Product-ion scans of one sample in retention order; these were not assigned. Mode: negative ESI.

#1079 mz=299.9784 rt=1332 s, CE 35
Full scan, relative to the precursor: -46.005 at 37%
|ProductMz|Relative|
|:-:|:-:|
|253.953|100|
|255.842|61|
|282.916|54|
|282.066|33|
|281.293|28|
|252.902|28|
|283.825|23|
|272.000|23|
|207.151|18|
|212.084|16|

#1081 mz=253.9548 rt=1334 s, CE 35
|ProductMz|Relative|
|:-:|:-:|
|235.863|100|
|208.089|92|
|238.804|7|
|212.227|5|
|210.001|5|
|209.034|4|
|225.161|4|

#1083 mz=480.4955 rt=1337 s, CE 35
|ProductMz|Relative|
|:-:|:-:|
|435.199|100|
|450.438|61|
|475.792|59|
|471.548|49|
|447.766|47|
|412.364|34|
|463.101|27|
|454.456|26|
|406.895|23|
|461.853|21|

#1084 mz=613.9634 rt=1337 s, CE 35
|ProductMz|Relative|
|:-:|:-:|
|567.962|100|
|570.371|55|
|592.330|42|
|595.258|24|
|384.778|23|
|517.773|19|

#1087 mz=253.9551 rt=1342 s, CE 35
|ProductMz|Relative|
|:-:|:-:|
|235.859|100|
|208.129|59|
|207.091|30|

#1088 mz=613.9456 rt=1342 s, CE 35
|ProductMz|Relative|
|:-:|:-:|
|567.862|100|
|595.668|55|
|568.692|42|
|484.500|35|
|480.059|30|
|481.898|25|
|570.377|21|
|541.016|20|

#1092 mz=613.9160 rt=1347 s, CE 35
|ProductMz|Relative|
|:-:|:-:|
|574.111|100|
|595.302|92|
|495.352|91|
|596.913|83|
|581.405|74|
|584.775|73|
|591.474|71|

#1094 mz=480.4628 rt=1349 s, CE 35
|ProductMz|Relative|
|:-:|:-:|
|175.047|100|
|434.295|98|
|436.920|76|
|461.833|62|
|409.151|60|
|471.563|56|
|404.925|49|
|318.016|40|
|433.523|36|

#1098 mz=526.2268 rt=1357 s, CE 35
|ProductMz|Relative|
|:-:|:-:|
|464.907|100|
|507.515|98|
|516.592|79|
|436.125|67|
|451.533|42|
|519.009|34|
|380.411|32|
|480.153|29|
|494.322|29|
|202.852|21|

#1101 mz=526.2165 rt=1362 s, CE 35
|ProductMz|Relative|
|:-:|:-:|
|502.705|100|
|480.012|48|
|438.946|44|
|508.104|44|
|516.731|43|
|509.804|29|
|436.126|22|
|481.192|16|
|483.059|12|
|497.348|11|

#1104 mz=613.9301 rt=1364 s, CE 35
|ProductMz|Relative|
|:-:|:-:|
|595.799|100|
|452.175|72|
|590.838|59|
|577.280|58|
|545.731|38|
|582.502|31|
|482.121|16|

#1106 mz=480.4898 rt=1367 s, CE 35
|ProductMz|Relative|
|:-:|:-:|
|471.328|100|
|391.886|94|
|175.131|55|
|402.929|42|
|462.749|35|
|433.832|35|
|450.717|35|
|290.033|34|
|440.941|32|
|411.855|19|

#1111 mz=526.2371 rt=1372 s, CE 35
|ProductMz|Relative|
|:-:|:-:|
|507.739|100|
|480.135|35|
|503.406|31|
|517.505|21|
|395.103|17|
|516.887|13|
|483.043|9|

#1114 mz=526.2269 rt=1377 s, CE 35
|ProductMz|Relative|
|:-:|:-:|
|480.306|100|
|481.816|63|
|507.704|50|
|482.916|46|
|452.361|34|
|188.875|22|
|457.680|19|
|434.055|18|
|494.701|17|
|464.804|17|

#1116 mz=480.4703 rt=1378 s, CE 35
|ProductMz|Relative|
|:-:|:-:|
|470.810|100|
|453.090|55|
|471.434|45|
|462.799|36|
|436.895|31|
|461.696|28|
|465.750|23|
|465.069|20|
|418.227|16|
|392.297|16|

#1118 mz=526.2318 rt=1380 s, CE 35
|ProductMz|Relative|
|:-:|:-:|
|507.594|100|
|508.893|35|
|447.823|23|
|481.888|13|
|457.560|11|

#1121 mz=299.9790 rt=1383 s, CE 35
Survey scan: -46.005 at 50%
|ProductMz|Relative|
|:-:|:-:|
|254.078|100|
|284.122|39|
|282.050|36|
|283.131|32|
|281.210|21|
|231.848|18|
|256.152|14|
|206.981|12|
|238.238|12|
|211.868|10|

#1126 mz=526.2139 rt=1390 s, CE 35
|ProductMz|Relative|
|:-:|:-:|
|508.770|100|
|507.945|98|
|481.936|62|
|433.530|59|
|498.905|48|
|494.861|40|
|209.247|30|
|480.935|28|

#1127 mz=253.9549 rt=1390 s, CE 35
|ProductMz|Relative|
|:-:|:-:|
|208.098|100|
|207.003|78|
|235.831|69|
|239.141|19|
|180.197|10|
|234.803|10|
|221.995|5|
|165.024|3|

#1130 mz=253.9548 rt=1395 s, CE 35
|ProductMz|Relative|
|:-:|:-:|
|207.200|100|
|208.144|93|
|235.965|70|
|209.824|23|
|239.035|16|

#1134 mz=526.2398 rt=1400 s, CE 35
|ProductMz|Relative|
|:-:|:-:|
|481.987|100|
|479.891|84|
|480.812|35|
|447.765|33|
|449.980|31|
|494.434|29|
|463.871|26|
|508.309|23|
|453.063|23|
|466.951|21|

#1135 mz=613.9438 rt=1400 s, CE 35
|ProductMz|Relative|
|:-:|:-:|
|595.562|100|
|457.995|69|
|591.201|61|
|582.307|42|
|539.729|31|
|567.976|19|

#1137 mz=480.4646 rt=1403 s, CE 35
|ProductMz|Relative|
|:-:|:-:|
|435.149|100|
|433.014|42|
|461.842|36|
|435.959|32|
|433.990|26|
|417.142|26|
|393.258|25|
|408.045|20|
|440.180|17|
|396.816|16|

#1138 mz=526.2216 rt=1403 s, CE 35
|ProductMz|Relative|
|:-:|:-:|
|507.838|100|
|504.387|90|
|446.089|70|
|490.443|34|
|483.729|21|
|435.681|16|
|295.708|11|

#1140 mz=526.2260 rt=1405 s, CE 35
|ProductMz|Relative|
|:-:|:-:|
|330.272|100|
|298.234|32|
|226.990|28|
|508.060|22|
|458.250|21|

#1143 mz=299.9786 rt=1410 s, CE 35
|ProductMz|Relative|
|:-:|:-:|
|254.118|100|
|281.844|76|
|253.155|36|
|208.011|20|
|212.076|19|
|283.824|15|
|231.927|14|
|256.183|12|
|114.003|9|
|285.127|6|

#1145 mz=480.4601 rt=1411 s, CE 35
|ProductMz|Relative|
|:-:|:-:|
|436.919|100|
|434.103|77|
|435.722|67|
|371.994|64|
|462.689|62|
|461.676|54|
|449.981|43|
|472.794|30|
|347.937|17|

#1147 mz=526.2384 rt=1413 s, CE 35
|ProductMz|Relative|
|:-:|:-:|
|517.197|100|
|507.812|50|
|502.748|48|
|482.173|31|
|508.821|29|
|379.791|20|
|457.787|12|

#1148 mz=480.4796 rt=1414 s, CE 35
|ProductMz|Relative|
|:-:|:-:|
|462.977|100|
|411.905|21|
|434.994|20|
|471.895|18|
|472.799|18|
|461.978|16|
|391.965|16|
|347.974|10|
|434.288|9|
|281.336|8|

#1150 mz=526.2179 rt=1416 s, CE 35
|ProductMz|Relative|
|:-:|:-:|
|481.300|100|
|507.902|83|
|462.438|72|
|483.023|71|
|406.993|55|
|480.131|39|
|419.951|34|
|516.935|24|
|436.672|21|
|508.589|20|

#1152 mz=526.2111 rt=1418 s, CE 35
|ProductMz|Relative|
|:-:|:-:|
|458.117|100|
|489.382|66|
|424.482|65|
|479.783|44|
|503.762|40|
|437.060|32|
|482.010|31|
|507.766|22|
|458.761|22|
|419.984|20|

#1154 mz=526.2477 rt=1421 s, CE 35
|ProductMz|Relative|
|:-:|:-:|
|517.299|100|
|480.893|61|
|500.314|59|
|479.540|41|
|507.574|34|
|502.279|28|
|490.006|24|
|458.893|12|
|493.901|10|
|503.491|8|

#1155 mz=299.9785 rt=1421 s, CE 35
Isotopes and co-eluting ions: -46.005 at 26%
|ProductMz|Relative|
|:-:|:-:|
|282.329|100|
|253.989|98|
|253.033|74|
|256.129|36|
|271.187|13|
|283.181|13|
|232.106|12|
|240.929|11|
|273.161|11|
|295.806|8|

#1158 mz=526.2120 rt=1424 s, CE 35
|ProductMz|Relative|
|:-:|:-:|
|507.652|100|
|516.309|70|
|458.769|64|
|337.769|59|
|479.768|54|
|464.975|47|
|451.951|30|
|418.894|30|
|462.549|25|
|435.772|19|

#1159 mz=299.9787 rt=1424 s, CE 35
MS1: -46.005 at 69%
|ProductMz|Relative|
|:-:|:-:|
|281.277|100|
|254.043|85|
|282.020|57|
|284.226|37|
|231.789|31|
|252.854|22|
|206.966|20|
|255.783|15|
|204.890|15|
|227.175|8|

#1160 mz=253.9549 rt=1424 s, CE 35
|ProductMz|Relative|
|:-:|:-:|
|208.102|100|
|235.963|67|
|210.086|11|
|226.146|10|
|221.947|9|
|209.074|7|
|181.959|4|
|190.819|4|

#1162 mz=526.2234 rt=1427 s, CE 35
|ProductMz|Relative|
|:-:|:-:|
|481.739|100|
|508.410|78|
|503.882|77|
|503.111|51|
|433.981|42|
|259.952|35|
|480.045|21|
|457.461|20|

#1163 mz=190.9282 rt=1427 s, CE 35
|ProductMz|Relative|
|:-:|:-:|
|146.954|100|

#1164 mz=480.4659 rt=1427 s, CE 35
|ProductMz|Relative|
|:-:|:-:|
|434.801|100|
|461.736|32|
|463.255|30|
|462.465|25|
|207.136|23|
|457.921|16|
|375.120|16|
|412.067|15|
|418.762|15|
|442.924|14|

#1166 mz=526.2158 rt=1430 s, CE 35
|ProductMz|Relative|
|:-:|:-:|
|507.846|100|
|506.124|96|
|516.966|93|
|481.526|54|
|489.885|46|
|457.708|37|
|454.847|21|
|435.281|17|
|436.113|14|

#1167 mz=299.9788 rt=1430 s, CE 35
|ProductMz|Relative|
|:-:|:-:|
|254.042|100|
|255.914|23|
|291.272|20|
|284.040|19|
|252.863|16|
|281.962|13|
|283.120|13|
|280.851|7|
|207.136|4|
|231.210|3|

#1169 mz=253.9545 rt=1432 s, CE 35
|ProductMz|Relative|
|:-:|:-:|
|208.014|100|
|235.953|97|
|207.118|68|
|210.110|5|
|197.251|5|
|230.852|4|

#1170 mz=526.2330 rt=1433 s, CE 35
|ProductMz|Relative|
|:-:|:-:|
|480.333|100|
|481.671|55|
|507.856|54|
|478.245|53|
|494.595|47|
|472.917|25|
|461.524|17|
|508.978|15|

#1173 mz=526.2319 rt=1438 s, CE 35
|ProductMz|Relative|
|:-:|:-:|
|491.888|100|
|490.023|78|
|454.109|75|
|506.620|73|
|457.748|57|
|516.399|54|
|444.020|38|
|445.109|27|
|503.575|25|
|507.930|25|

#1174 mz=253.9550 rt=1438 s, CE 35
|ProductMz|Relative|
|:-:|:-:|
|208.095|100|
|207.020|46|
|235.809|42|
|209.874|12|
|223.965|12|
|209.208|8|
|202.867|7|
|238.771|4|

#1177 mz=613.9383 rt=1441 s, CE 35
|ProductMz|Relative|
|:-:|:-:|
|591.543|100|
|607.274|65|
|566.346|52|
|569.313|52|
|585.742|35|
|577.645|27|
|486.258|24|
|529.904|17|

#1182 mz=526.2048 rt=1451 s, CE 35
|ProductMz|Relative|
|:-:|:-:|
|516.761|100|
|481.535|50|
|507.708|33|
|479.914|24|
|512.714|21|
|494.263|11|
|511.759|9|

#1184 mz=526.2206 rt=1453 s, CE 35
|ProductMz|Relative|
|:-:|:-:|
|502.949|100|
|396.405|93|
|516.717|79|
|479.919|52|
|503.725|44|
|518.974|35|
|481.786|26|
|507.616|24|
|451.701|22|
|458.855|21|

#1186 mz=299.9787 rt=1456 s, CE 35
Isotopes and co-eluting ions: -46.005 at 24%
|ProductMz|Relative|
|:-:|:-:|
|254.133|100|
|281.936|83|
|253.221|56|
|283.096|36|
|207.006|23|
|208.234|17|
|271.140|14|
|232.026|13|
|283.979|8|
|212.130|7|

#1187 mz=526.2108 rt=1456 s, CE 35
|ProductMz|Relative|
|:-:|:-:|
|503.332|100|
|494.316|82|
|470.794|78|
|507.875|44|
|478.031|43|
|482.939|23|
|518.677|20|
|380.346|13|
|439.985|13|
|502.721|13|

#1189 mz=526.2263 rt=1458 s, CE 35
|ProductMz|Relative|
|:-:|:-:|
|517.382|100|
|503.298|58|
|492.789|39|
|446.711|22|
|396.922|16|

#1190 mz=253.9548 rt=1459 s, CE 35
|ProductMz|Relative|
|:-:|:-:|
|208.113|100|
|236.036|71|
|207.030|57|
|209.951|5|
|195.910|3|
|205.882|3|

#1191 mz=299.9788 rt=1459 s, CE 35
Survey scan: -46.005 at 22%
|ProductMz|Relative|
|:-:|:-:|
|254.096|100|
|207.181|42|
|204.969|20|
|195.021|18|
|284.928|16|
|232.022|14|
|283.163|12|
|238.877|11|
|207.945|8|
|254.817|7|

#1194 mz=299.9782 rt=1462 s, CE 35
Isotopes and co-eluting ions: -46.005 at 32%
|ProductMz|Relative|
|:-:|:-:|
|253.961|100|
|282.058|39|
|252.990|27|
|207.107|25|
|282.946|17|
|240.147|14|
|231.910|13|
|283.911|12|
|281.148|7|
|206.134|6|

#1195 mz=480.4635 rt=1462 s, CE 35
|ProductMz|Relative|
|:-:|:-:|
|463.134|100|
|462.284|90|
|389.052|87|
|461.449|77|
|435.044|70|
|411.973|57|
|433.912|34|
|301.999|32|

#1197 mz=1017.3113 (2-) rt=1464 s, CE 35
|ProductMz|Relative|
|:-:|:-:|
|987.723|100|
|718.605|57|
|679.406|44|
|934.926|28|

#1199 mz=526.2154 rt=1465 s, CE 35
|ProductMz|Relative|
|:-:|:-:|
|507.888|100|
|481.926|72|
|452.856|40|
|508.745|38|
|463.071|29|
|487.802|19|
|498.946|15|
|440.482|12|

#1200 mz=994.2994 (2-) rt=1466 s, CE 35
|ProductMz|Relative|
|:-:|:-:|
|934.884|100|
|1004.150|36|
|925.172|18|

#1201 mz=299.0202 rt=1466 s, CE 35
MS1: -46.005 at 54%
|ProductMz|Relative|
|:-:|:-:|
|252.990|100|
|281.166|12|
|283.129|11|
|207.162|5|

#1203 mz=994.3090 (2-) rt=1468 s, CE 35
|ProductMz|Relative|
|:-:|:-:|
|614.451|100|

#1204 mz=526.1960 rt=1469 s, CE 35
|ProductMz|Relative|
|:-:|:-:|
|435.723|100|
|507.708|92|
|508.787|90|
|510.983|82|
|518.773|80|
|517.318|80|
|513.932|71|
|437.819|65|
|474.055|60|
|343.407|48|

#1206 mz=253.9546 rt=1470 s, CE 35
|ProductMz|Relative|
|:-:|:-:|
|235.954|100|
|208.062|63|
|206.986|35|
|209.037|6|
|210.012|5|

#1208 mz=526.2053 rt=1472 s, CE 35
|ProductMz|Relative|
|:-:|:-:|
|481.891|100|
|451.806|91|
|507.582|86|
|517.109|63|
|437.808|41|
|410.193|34|
|477.028|28|
|483.835|22|
|482.900|18|
|492.541|18|

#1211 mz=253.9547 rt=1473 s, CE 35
|ProductMz|Relative|
|:-:|:-:|
|236.053|100|
|208.061|97|
|207.045|71|
|209.166|16|
|209.836|9|
|183.029|8|
|210.848|6|
|197.086|6|
|239.081|6|
|149.985|5|

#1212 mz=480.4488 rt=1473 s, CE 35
|ProductMz|Relative|
|:-:|:-:|
|391.805|100|
|461.699|93|
|436.347|75|
|469.973|60|
|470.862|32|
|447.761|21|
|456.860|21|
|462.854|18|
|437.719|17|
|433.763|15|

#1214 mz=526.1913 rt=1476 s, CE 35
|ProductMz|Relative|
|:-:|:-:|
|507.702|100|
|517.423|38|
|502.368|36|
|480.008|28|
|414.002|21|
|480.777|20|
|350.087|19|
|438.875|17|
|484.762|14|
|428.081|14|

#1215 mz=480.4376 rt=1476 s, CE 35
|ProductMz|Relative|
|:-:|:-:|
|436.673|100|
|433.770|100|
|389.800|97|
|432.908|86|
|461.703|64|
|281.236|59|
|420.883|58|
|471.245|53|
|408.122|48|
|262.967|42|

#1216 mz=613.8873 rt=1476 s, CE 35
|ProductMz|Relative|
|:-:|:-:|
|578.034|100|
|561.313|80|
|527.055|41|
|472.112|29|
|590.792|25|
|596.945|25|
|518.049|18|
|607.362|17|
|564.393|15|
|605.117|11|

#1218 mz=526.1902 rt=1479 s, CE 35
|ProductMz|Relative|
|:-:|:-:|
|443.988|100|
|506.066|78|
|508.709|76|
|480.909|59|
|498.519|58|
|507.932|50|
|463.694|47|

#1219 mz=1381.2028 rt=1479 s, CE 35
|ProductMz|Relative|
|:-:|:-:|
|1337.909|100|

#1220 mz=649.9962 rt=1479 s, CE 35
|ProductMz|Relative|
|:-:|:-:|
|639.081|100|
|640.753|76|
|603.807|49|
|581.756|31|
|627.387|29|
|628.474|18|
|597.126|13|
|502.123|10|

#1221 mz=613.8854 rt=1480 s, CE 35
|ProductMz|Relative|
|:-:|:-:|
|605.415|100|
|591.035|87|
|567.972|60|
|524.758|49|
|595.751|35|
|539.875|30|
|527.950|26|
|551.124|26|
|577.390|25|
|583.422|17|

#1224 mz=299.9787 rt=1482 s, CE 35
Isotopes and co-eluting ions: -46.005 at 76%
|ProductMz|Relative|
|:-:|:-:|
|254.136|100|
|284.168|26|
|283.163|22|
|256.049|15|
|207.869|12|
|206.913|12|
|284.973|8|
|231.837|7|
|282.323|6|
|158.187|4|

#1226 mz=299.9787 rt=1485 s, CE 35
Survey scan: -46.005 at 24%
|ProductMz|Relative|
|:-:|:-:|
|254.133|100|
|282.032|45|
|283.243|33|
|253.079|23|
|256.024|16|
|232.012|13|
|207.238|10|
|280.801|9|
|263.939|8|
|283.995|7|

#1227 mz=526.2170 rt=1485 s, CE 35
|ProductMz|Relative|
|:-:|:-:|
|507.995|100|
|482.965|41|
|497.606|27|
|457.426|24|
|489.773|22|
|498.725|18|
|458.158|16|

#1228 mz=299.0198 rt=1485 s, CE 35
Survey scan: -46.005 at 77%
|ProductMz|Relative|
|:-:|:-:|
|253.014|100|
|283.038|14|
|207.040|11|
|280.925|7|

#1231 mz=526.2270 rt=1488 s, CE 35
|ProductMz|Relative|
|:-:|:-:|
|516.545|100|
|502.922|45|
|479.770|35|
|500.988|32|
|426.121|21|
|481.778|16|
|463.769|7|
|510.777|6|

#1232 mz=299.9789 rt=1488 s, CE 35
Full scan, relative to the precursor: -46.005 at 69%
|ProductMz|Relative|
|:-:|:-:|
|254.074|100|
|253.204|91|
|282.037|60|
|207.219|51|
|281.141|46|
|284.148|22|
|282.883|14|
|207.953|8|
|245.002|7|
|231.976|7|

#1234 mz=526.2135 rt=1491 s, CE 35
|ProductMz|Relative|
|:-:|:-:|
|507.673|100|
|437.695|69|
|481.778|31|
|509.149|24|
|371.078|17|

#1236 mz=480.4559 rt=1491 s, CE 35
|ProductMz|Relative|
|:-:|:-:|
|457.301|100|
|436.126|73|
|453.672|72|
|433.942|69|
|449.997|58|
|434.960|57|
|458.045|49|
|470.908|36|
|368.735|29|
|463.033|22|

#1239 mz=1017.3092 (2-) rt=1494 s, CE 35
|ProductMz|Relative|
|:-:|:-:|
|992.957|100|
|1487.134|67|
|392.946|34|

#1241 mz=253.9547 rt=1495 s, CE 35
|ProductMz|Relative|
|:-:|:-:|
|208.040|100|
|207.029|85|
|235.862|67|
|181.780|9|
|177.934|5|
|238.965|5|
|234.137|4|

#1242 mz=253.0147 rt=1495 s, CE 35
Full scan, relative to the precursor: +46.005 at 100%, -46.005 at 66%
|ProductMz|Relative|
|:-:|:-:|
|207.096|100|
|209.115|3|

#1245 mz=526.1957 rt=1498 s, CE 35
|ProductMz|Relative|
|:-:|:-:|
|517.241|100|
|480.032|57|
|507.889|42|
|482.046|39|
|510.898|24|
|517.898|23|
|442.178|22|
|472.708|18|
|491.694|14|
|320.802|11|

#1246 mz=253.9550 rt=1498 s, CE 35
|ProductMz|Relative|
|:-:|:-:|
|207.978|100|
|207.199|75|
|235.990|51|
|238.837|7|

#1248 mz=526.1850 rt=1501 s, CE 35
|ProductMz|Relative|
|:-:|:-:|
|446.410|100|
|390.321|70|
|427.039|33|
|480.270|28|
|482.274|28|
|347.920|24|

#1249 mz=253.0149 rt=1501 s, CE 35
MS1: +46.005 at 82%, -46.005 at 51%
|ProductMz|Relative|
|:-:|:-:|
|207.053|100|

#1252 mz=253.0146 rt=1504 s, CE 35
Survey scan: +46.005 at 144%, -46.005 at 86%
|ProductMz|Relative|
|:-:|:-:|
|207.067|100|

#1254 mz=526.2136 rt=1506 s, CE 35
|ProductMz|Relative|
|:-:|:-:|
|457.891|100|
|473.372|100|
|517.226|92|
|490.657|92|
|479.857|85|
|489.340|69|
|458.940|67|
|436.672|54|
|464.489|51|
|478.651|42|

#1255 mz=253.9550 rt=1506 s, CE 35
|ProductMz|Relative|
|:-:|:-:|
|208.050|100|
|207.036|69|
|236.064|55|
|209.167|11|

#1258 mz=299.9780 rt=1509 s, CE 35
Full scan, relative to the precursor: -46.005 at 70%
|ProductMz|Relative|
|:-:|:-:|
|254.171|100|
|253.258|40|
|282.059|36|
|283.026|27|
|232.062|15|
|207.124|14|
|281.149|13|
|255.081|12|
|284.108|11|
|255.982|4|

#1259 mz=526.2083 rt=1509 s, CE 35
|ProductMz|Relative|
|:-:|:-:|
|495.836|100|
|510.807|94|
|490.759|58|
|481.766|55|
|508.706|36|
|433.974|31|
|435.790|28|

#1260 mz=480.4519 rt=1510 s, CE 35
|ProductMz|Relative|
|:-:|:-:|
|457.849|100|
|434.044|95|
|461.877|54|
|412.004|46|
|434.827|30|
|377.004|24|
|431.864|21|
|464.753|18|
|307.109|17|
|397.167|14|

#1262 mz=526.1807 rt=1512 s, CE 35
|ProductMz|Relative|
|:-:|:-:|
|507.747|100|
|439.120|70|
|493.839|64|
|511.143|57|
|428.201|55|
|488.153|44|
|441.024|41|
|503.787|29|
|477.841|22|
|378.091|19|

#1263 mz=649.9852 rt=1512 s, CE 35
|ProductMz|Relative|
|:-:|:-:|
|559.340|100|
|622.454|100|
|607.121|82|
|631.694|74|
|626.535|57|

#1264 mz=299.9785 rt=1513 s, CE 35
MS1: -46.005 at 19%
|ProductMz|Relative|
|:-:|:-:|
|254.059|100|
|253.196|43|
|207.080|42|
|283.133|35|
|284.086|25|
|282.050|25|
|207.919|15|
|256.074|14|
|281.155|14|
|273.049|9|

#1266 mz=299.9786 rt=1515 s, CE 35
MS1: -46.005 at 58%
|ProductMz|Relative|
|:-:|:-:|
|254.058|100|
|281.985|55|
|253.119|27|
|206.959|21|
|284.212|16|
|281.131|16|
|283.129|13|
|231.855|6|
|255.748|5|
|215.266|4|

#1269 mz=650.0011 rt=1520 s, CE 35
|ProductMz|Relative|
|:-:|:-:|
|596.646|100|
|641.011|95|
|494.344|51|
|635.828|48|
|593.225|33|
|603.678|15|
|529.174|13|
|626.715|11|
|561.846|8|

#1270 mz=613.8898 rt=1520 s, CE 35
|ProductMz|Relative|
|:-:|:-:|
|567.432|100|
|605.719|52|
|444.278|48|
|569.663|47|
|590.271|24|
|596.031|23|
|604.911|19|

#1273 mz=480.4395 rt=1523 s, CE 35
|ProductMz|Relative|
|:-:|:-:|
|461.722|100|
|445.873|85|
|337.044|68|
|447.764|54|
|419.005|53|
|362.713|51|
|465.759|45|
|457.027|41|
|392.071|33|
|417.893|33|

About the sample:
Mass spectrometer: LTQ-FT (Thermo Fisher Scientific)
Run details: blank injection
Project: LC-MS analysis of parsley
Accession: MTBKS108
